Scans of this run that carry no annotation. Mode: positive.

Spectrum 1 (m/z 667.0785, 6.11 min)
89.058 75
121.063 45
131.069 24
133.084 100
134.088 34
166.089 25
177.110 30
221.137 25
247.205 24
291.229 39
660.072 41
661.390 27
665.440 29
667.074 72

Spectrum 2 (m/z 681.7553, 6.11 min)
89.057 71
127.148 45
133.084 100
144.074 70
177.112 95
221.139 72
236.127 43
243.147 43
291.229 73
673.108 53
678.413 65
679.459 63
680.096 84
681.750 97

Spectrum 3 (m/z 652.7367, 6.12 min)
85.100 39
89.058 92
121.063 38
133.083 96
144.077 34
177.111 81
188.101 30
232.130 38
247.205 30
291.231 57
333.218 29
650.747 59
651.083 82
652.733 100

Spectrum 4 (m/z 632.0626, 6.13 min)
87.042 23
89.058 96
121.062 16
131.067 16
133.084 100
155.099 13
177.109 46
188.103 19
221.137 28
243.149 14
247.200 26
265.166 18
291.228 18
629.409 18

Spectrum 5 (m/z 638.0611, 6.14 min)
85.099 23
89.058 100
121.062 51
133.084 71
144.071 20
177.111 56
188.101 22
221.135 29
377.246 24
451.231 24
630.396 23
636.065 50
636.400 35
638.054 68

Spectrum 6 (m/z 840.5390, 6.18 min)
89.058 1
227.199 4
228.203 2
229.206 1
639.352 2
836.585 2
837.502 4
838.005 4
838.511 2
840.539 100

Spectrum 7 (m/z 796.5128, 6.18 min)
177.112 1
227.200 3
228.204 2
595.330 3
792.560 2
793.476 6
793.978 5
794.479 3
796.513 100

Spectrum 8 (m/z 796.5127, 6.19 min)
89.058 1
227.199 3
228.202 3
229.204 1
595.329 3
792.559 3
793.476 4
793.982 3
794.485 2
796.514 100

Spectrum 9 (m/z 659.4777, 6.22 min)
89.058 5
133.084 5
177.111 2
227.199 100
228.202 17
641.447 9
642.452 4
659.477 14

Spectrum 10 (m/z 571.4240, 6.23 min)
89.059 3
133.084 5
177.110 2
227.199 100
228.203 14
553.395 20
554.398 6
571.424 12

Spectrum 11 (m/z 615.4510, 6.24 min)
89.058 4
133.084 5
177.111 2
227.199 100
228.202 15
597.421 11
598.423 4
615.451 12

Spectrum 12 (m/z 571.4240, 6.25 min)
89.058 4
133.084 4
227.199 100
228.202 14
553.395 14
554.399 4
571.425 8

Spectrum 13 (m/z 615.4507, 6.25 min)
89.058 4
133.084 5
177.111 2
227.199 100
228.203 15
597.421 11
598.426 4
615.451 12

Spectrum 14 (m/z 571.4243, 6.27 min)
89.058 3
133.084 4
227.199 100
228.202 15
553.394 14
554.398 4
571.425 8

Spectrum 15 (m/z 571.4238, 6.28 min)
89.058 3
133.085 4
227.199 100
228.202 16
553.395 14
554.398 4
571.425 9

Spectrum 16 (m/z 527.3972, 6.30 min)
89.058 4
133.085 4
227.199 100
228.202 14
509.368 14
510.371 4
527.398 4

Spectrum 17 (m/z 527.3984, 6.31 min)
89.058 3
133.084 3
227.199 100
228.202 14
509.369 15
510.372 5
527.396 5

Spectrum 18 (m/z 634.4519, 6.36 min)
89.059 17
133.085 26
177.113 16
221.139 8
247.205 13
291.229 28
557.331 12
577.327 13
579.320 8
617.429 25
618.438 11
631.439 22
632.452 10
634.456 100

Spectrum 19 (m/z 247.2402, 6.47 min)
81.069 19
93.066 17
95.083 27
109.102 20
121.099 40
124.085 89
135.114 30
148.090 11
149.131 42
166.164 11
177.158 11
193.031 14
206.129 14
247.239 100

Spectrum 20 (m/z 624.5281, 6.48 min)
245.936 3
287.944 3
323.254 23
324.258 5
331.952 3
351.960 2
393.967 4
413.975 2
475.994 3
477.990 3
540.005 7
558.018 3
622.028 100

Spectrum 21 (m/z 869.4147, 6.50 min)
195.114 13
242.290 12
285.189 14
393.234 11
453.297 11
660.369 11
689.368 21
749.371 21
749.416 12
809.396 21
810.414 15
865.549 14
867.434 59
869.418 100

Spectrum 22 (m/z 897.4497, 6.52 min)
537.316 10
597.342 11
657.357 14
717.378 11
719.390 5
777.416 12
837.419 18
838.430 10
893.435 7
893.583 10
894.580 17
895.468 31
895.576 9
897.453 100

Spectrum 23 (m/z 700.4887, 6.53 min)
89.059 20
133.083 24
143.103 72
171.135 100
177.110 25
227.195 24
343.256 21
577.332 20
637.350 34
697.385 88
697.455 39
697.934 41
698.382 53
700.486 48

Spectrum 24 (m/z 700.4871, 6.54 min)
133.082 27
143.106 73
171.137 86
172.141 23
227.195 26
241.212 31
637.362 44
638.362 29
639.347 26
697.382 100
697.438 66
697.932 49
698.459 26
700.490 63

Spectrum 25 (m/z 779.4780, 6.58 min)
89.062 2
109.063 2
141.026 2
227.199 4
273.217 2
326.276 2
722.387 2
775.451 3
775.521 7
776.498 7
776.974 2
777.425 2
777.492 11
779.476 100

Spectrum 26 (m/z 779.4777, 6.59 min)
89.059 2
133.083 3
169.104 2
227.199 13
228.207 6
325.274 5
343.226 2
465.305 2
573.375 2
723.378 3
775.483 5
776.490 4
777.493 8
779.477 100

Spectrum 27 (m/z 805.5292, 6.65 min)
120.076 3
227.197 4
309.273 4
326.276 5
451.277 4
567.340 5
689.385 5
749.440 3
751.380 4
801.573 5
802.570 4
802.962 3
804.021 7
805.528 100

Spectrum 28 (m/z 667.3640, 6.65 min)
109.103 11
227.199 92
228.199 17
307.258 13
325.267 32
487.296 22
547.322 27
607.346 20
608.350 16
641.444 14
664.386 22
664.446 24
665.381 16
667.368 100

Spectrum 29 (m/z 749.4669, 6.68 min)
177.163 3
189.164 4
227.198 6
228.202 10
309.198 4
371.282 4
513.325 4
549.302 3
573.341 10
633.359 3
691.404 4
693.374 10
746.513 4
749.470 100

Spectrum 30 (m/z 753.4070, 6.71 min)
325.277 7
513.313 12
573.339 10
573.388 6
631.373 5
633.361 14
691.419 6
693.389 16
694.389 11
749.471 48
750.490 25
751.420 23
751.500 18
753.402 100

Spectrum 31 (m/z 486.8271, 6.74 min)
87.042 4
89.059 18
131.076 8
133.084 8
144.078 5
211.203 8
233.222 4
255.230 100
256.238 24
293.204 7
413.248 11
478.313 5
478.803 4
485.272 41

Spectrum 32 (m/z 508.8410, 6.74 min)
89.057 17
133.084 3
227.199 100
228.204 19
254.141 5
255.231 84
256.233 15
276.155 4
387.236 4
387.303 3
447.265 5
500.824 8
507.291 9
508.839 8

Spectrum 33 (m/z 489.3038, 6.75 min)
81.071 3
89.057 9
133.084 9
166.089 5
177.106 3
221.135 4
227.199 10
232.130 3
255.230 76
256.238 15
486.268 5
487.321 7
487.361 32
489.304 100

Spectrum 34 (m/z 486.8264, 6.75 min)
89.057 6
133.083 8
177.114 5
188.106 4
211.205 8
255.229 100
256.232 11
265.159 3
366.023 2
387.310 2
413.250 7
478.305 5
485.268 29
486.823 2

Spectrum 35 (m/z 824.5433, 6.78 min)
255.230 4
256.234 2
595.334 3
820.589 3
821.588 1
824.544 100

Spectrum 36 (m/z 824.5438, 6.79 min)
255.231 3
256.233 3
595.331 2
820.597 2
824.543 100

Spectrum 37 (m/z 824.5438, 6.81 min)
255.231 3
256.234 2
595.330 2
820.588 2
824.545 100

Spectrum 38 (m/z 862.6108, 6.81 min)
89.058 9
133.084 13
177.110 3
221.138 2
255.192 2
255.230 100
256.234 18
257.241 2
845.586 4
846.587 2
862.612 58

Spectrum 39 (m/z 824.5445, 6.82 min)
255.229 4
256.234 2
257.238 2
595.331 3
820.596 2
824.544 100

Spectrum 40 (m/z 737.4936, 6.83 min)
735.488 100
737.495 10

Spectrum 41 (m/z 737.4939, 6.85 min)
735.488 100
737.493 11

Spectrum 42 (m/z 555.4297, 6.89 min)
89.058 4
133.085 4
255.231 100
256.234 17
257.235 3
537.399 16
538.405 5
555.430 7

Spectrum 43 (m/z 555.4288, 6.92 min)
89.059 4
133.085 2
255.230 100
256.234 16
537.398 15
538.401 4
555.430 7

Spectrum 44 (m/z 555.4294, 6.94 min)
89.058 2
133.085 2
255.230 100
256.234 15
537.399 16
538.403 4
555.429 5

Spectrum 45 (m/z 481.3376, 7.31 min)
85.099 6
87.043 6
89.059 12
98.103 4
133.066 4
133.085 7
168.106 4
175.094 5
177.111 7
179.118 4
250.182 4
283.261 100
284.265 9
479.337 29

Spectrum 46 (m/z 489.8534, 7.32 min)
87.042 8
89.059 6
90.062 7
123.116 5
133.085 14
171.136 8
177.107 7
237.221 7
283.263 100
284.268 17
307.204 6
377.216 5
487.349 7
488.302 13

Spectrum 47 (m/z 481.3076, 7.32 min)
87.042 4
89.058 15
131.075 3
133.084 17
177.110 17
178.119 3
199.128 5
221.134 4
239.233 3
265.162 3
283.262 78
284.262 13
479.332 11
481.307 100

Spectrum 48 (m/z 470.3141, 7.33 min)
81.069 9
91.078 5
94.074 5
144.078 17
177.115 5
199.094 5
283.261 100
283.356 4
284.266 20
293.225 4
447.228 5
467.285 8
467.367 7
470.317 8

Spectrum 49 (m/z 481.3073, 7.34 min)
87.042 4
89.058 10
107.068 1
123.117 1
131.068 2
133.084 8
177.110 9
221.138 3
239.235 4
283.261 51
284.263 10
285.264 1
479.334 5
481.307 100

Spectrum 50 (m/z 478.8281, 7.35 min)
83.048 3
89.058 14
98.983 4
99.077 3
133.084 27
165.160 3
177.111 8
195.122 3
221.229 4
239.237 4
283.260 100
284.267 15
285.273 4
464.471 3

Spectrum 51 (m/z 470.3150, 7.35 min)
85.099 10
89.058 12
95.084 9
133.085 13
175.094 6
239.232 7
276.157 5
281.218 5
283.263 100
284.262 20
349.193 4
421.247 7
467.293 5
470.321 14

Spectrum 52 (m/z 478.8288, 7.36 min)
85.099 6
89.059 21
124.962 6
131.069 6
133.085 13
177.107 9
184.064 4
210.120 5
239.232 5
283.219 4
283.262 100
284.267 25
351.191 5
415.254 6

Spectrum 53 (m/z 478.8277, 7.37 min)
89.059 28
107.088 4
124.079 9
133.083 19
177.110 11
188.108 6
199.172 4
221.135 5
255.226 7
283.261 100
284.264 16
292.808 4
377.209 4
470.821 4

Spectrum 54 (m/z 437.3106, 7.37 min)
80.052 6
89.058 30
98.983 31
133.084 28
149.134 6
177.113 19
199.124 6
221.134 6
237.071 6
283.261 100
284.267 19
377.267 13
434.757 6
435.317 10

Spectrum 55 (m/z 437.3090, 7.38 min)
89.058 13
95.085 8
97.098 4
131.078 6
133.083 30
155.184 4
165.161 4
177.107 9
239.234 4
283.261 100
284.262 26
309.181 4
317.232 4
379.277 4

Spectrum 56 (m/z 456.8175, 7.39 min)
83.084 5
89.057 10
95.083 7
133.085 10
147.813 4
155.098 4
161.115 4
177.110 5
239.234 9
283.262 100
284.268 18
285.269 4
299.283 3
402.721 5

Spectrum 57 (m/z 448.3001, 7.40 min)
81.067 14
85.065 11
85.100 9
98.985 11
171.137 22
183.173 13
239.150 11
243.203 10
255.231 22
281.153 18
283.264 100
284.264 22
370.007 9
377.212 10

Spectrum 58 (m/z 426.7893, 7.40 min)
81.069 83
97.100 71
177.120 89
217.198 46
221.145 63
239.243 100
284.262 63
289.163 69
322.308 74
324.317 66
352.822 57

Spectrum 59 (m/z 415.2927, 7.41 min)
89.058 30
100.072 8
119.084 10
133.089 22
139.047 8
221.157 10
233.220 10
239.229 11
283.260 100
284.269 23
309.192 11
405.863 11
412.750 10
413.313 8

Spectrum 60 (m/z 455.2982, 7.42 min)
114.065 7
139.146 7
171.136 9
176.149 7
185.115 8
194.117 8
200.166 7
239.233 7
283.262 37
315.263 9
452.344 9
452.796 11
453.328 6
455.297 100

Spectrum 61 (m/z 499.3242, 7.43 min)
89.058 8
96.087 5
121.103 5
123.113 5
128.071 5
133.087 5
186.967 6
261.252 6
285.267 5
309.276 5
440.266 8
452.863 10
497.346 5
499.323 100

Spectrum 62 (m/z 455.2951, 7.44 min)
126.140 9
133.079 9
149.143 7
166.086 11
171.140 6
199.165 10
218.961 6
283.269 9
332.088 6
379.274 6
397.203 7
452.221 6
453.325 8
455.296 100

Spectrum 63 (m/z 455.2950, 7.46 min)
120.967 6
144.095 6
145.098 5
188.936 6
193.119 8
227.199 7
395.732 10
399.269 6
423.332 4
435.155 5
452.517 6
453.254 7
455.293 100

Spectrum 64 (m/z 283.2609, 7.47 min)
125.094 3
135.092 3
156.140 3
173.988 2
181.159 2
194.030 4
196.837 2
208.884 3
210.095 3
226.212 2
243.250 2
249.907 2
283.262 100

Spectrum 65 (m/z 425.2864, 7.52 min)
85.097 6
89.057 9
155.004 7
174.949 7
182.148 7
183.087 6
186.142 6
256.106 8
283.269 5
383.308 6
393.349 8
396.349 6
406.247 5
425.283 100

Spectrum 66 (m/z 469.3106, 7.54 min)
79.049 2
133.068 2
147.075 2
219.981 2
240.945 3
295.973 2
339.307 2
394.106 5
425.285 3
438.319 2
449.338 2
466.552 4
467.312 7
469.313 100

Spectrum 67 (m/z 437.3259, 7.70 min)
98.983 71
107.074 5
108.934 5
116.993 8
195.992 4
250.144 4
267.181 8
310.283 3
341.928 4
346.195 4
379.271 3
435.180 5
437.320 100

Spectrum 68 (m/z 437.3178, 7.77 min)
87.039 4
98.983 37
99.989 4
107.048 5
139.113 3
189.076 4
267.162 6
273.202 4
273.818 4
337.065 6
354.787 4
423.693 4
435.220 5
437.324 100

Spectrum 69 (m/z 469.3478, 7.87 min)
85.103 8
95.086 14
139.065 8
143.103 10
151.131 9
153.116 10
171.140 14
260.067 8
311.287 15
393.285 8
408.724 8
422.456 8
466.533 31
469.349 100

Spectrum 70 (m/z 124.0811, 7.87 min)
83.060 6
124.084 100

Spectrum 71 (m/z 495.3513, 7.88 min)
80.053 3
87.042 3
89.059 21
90.062 4
131.073 3
133.084 17
171.134 6
177.109 19
188.099 4
221.139 4
267.266 3
311.294 100
312.296 28
459.280 4

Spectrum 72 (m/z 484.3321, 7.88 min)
83.083 13
89.058 12
97.103 12
133.085 25
188.103 10
232.126 11
240.880 13
243.125 11
311.293 100
312.296 45
326.191 11
377.175 11
398.844 11
482.400 70

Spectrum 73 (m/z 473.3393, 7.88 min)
87.042 12
89.057 22
102.066 5
133.084 15
134.093 5
171.138 17
177.114 12
227.197 10
309.978 6
311.294 100
312.296 31
321.234 5
355.325 5
471.320 13

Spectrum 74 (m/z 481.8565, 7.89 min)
115.074 14
115.113 9
133.083 9
171.140 11
194.118 15
227.203 10
247.238 9
267.272 25
287.748 9
308.951 9
311.292 100
312.294 28
463.342 9
479.251 16

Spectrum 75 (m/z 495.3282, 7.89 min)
87.043 4
89.058 20
109.100 5
124.078 3
133.084 29
155.098 5
171.140 3
177.112 14
267.268 3
311.246 3
311.293 95
312.296 33
313.296 3
495.323 100

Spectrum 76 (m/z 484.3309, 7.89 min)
85.100 8
89.058 9
97.099 5
133.084 8
137.131 5
174.065 6
188.101 4
267.269 7
311.292 100
312.294 15
370.151 5
482.298 5
482.334 6
482.403 15

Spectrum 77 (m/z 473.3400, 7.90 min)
81.069 4
87.041 6
89.057 33
133.083 36
171.137 17
177.107 7
199.092 4
199.124 6
221.139 4
227.198 8
267.271 6
311.294 100
312.299 20
471.327 11

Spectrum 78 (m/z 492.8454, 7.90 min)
89.059 26
123.114 5
133.083 18
137.131 5
171.137 6
177.110 13
221.136 13
227.201 7
267.272 4
298.280 5
311.294 100
312.298 19
313.294 5
313.318 4

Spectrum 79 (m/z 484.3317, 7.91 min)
85.099 12
89.058 12
99.116 6
111.114 6
133.090 12
166.086 7
185.134 5
194.117 6
210.125 4
311.293 100
312.301 29
377.208 7
481.257 6
482.396 21

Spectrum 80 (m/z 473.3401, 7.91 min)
89.058 38
109.101 5
123.047 5
133.083 14
134.087 8
155.096 6
177.112 9
199.167 6
267.261 6
309.184 5
311.295 100
312.296 36
363.167 7
470.354 6

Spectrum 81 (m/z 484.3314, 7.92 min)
85.098 5
89.058 6
95.084 9
133.085 16
166.087 9
171.138 5
177.104 4
210.114 5
227.192 5
267.268 8
311.294 100
312.297 35
313.297 5
482.398 23

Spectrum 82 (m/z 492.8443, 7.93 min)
89.058 7
98.981 4
111.123 4
133.082 15
147.110 4
168.108 4
181.076 5
265.183 5
311.292 100
312.217 4
312.296 17
431.356 5
465.773 4
490.435 4

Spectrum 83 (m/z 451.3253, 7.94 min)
89.057 35
90.060 6
133.085 14
155.095 10
171.134 19
177.110 16
178.114 13
183.174 7
227.201 9
265.165 6
267.266 8
268.282 6
311.290 100
312.294 20

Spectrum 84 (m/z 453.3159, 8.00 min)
95.083 6
98.985 7
121.095 6
133.080 5
142.923 4
203.041 4
254.075 6
311.289 16
312.295 14
375.112 4
378.094 4
395.319 5
451.301 5
453.320 100

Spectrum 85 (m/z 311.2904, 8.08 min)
89.040 2
95.082 3
97.098 2
116.104 1
119.077 2
170.185 2
181.194 1
236.215 1
270.274 3
273.013 1
274.146 1
309.134 2
309.280 1
311.293 100

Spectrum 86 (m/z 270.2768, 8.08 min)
83.085 8
84.081 5
85.054 7
97.100 6
270.280 100

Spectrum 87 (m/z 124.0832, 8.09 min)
123.091 18
124.085 100

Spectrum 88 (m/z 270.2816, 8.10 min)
172.167 58
209.184 65
250.221 77
252.158 100

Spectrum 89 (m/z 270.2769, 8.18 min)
111.121 8
217.194 4
231.123 8
270.278 100

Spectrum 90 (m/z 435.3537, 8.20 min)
80.974 6
94.070 6
98.982 100
100.986 13
116.991 6
133.080 6
177.999 6
194.997 7
195.996 8
213.005 10
221.095 8
311.293 42
312.300 35
417.359 12

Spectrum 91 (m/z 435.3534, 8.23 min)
98.983 100
116.995 8
119.086 5
179.001 7
180.977 4
196.991 8
214.007 5
214.985 6
228.998 5
267.168 5
311.291 10
312.300 12
348.030 5
433.299 16

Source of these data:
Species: Homo sapiens
Mass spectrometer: maXis
Study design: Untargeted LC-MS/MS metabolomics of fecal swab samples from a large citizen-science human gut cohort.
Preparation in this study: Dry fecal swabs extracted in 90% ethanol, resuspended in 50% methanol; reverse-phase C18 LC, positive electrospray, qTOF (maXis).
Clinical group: unhealthy (not otherwise specified)
Extract: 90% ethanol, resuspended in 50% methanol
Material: feces
Study: AmericanGut3K dataset
Repository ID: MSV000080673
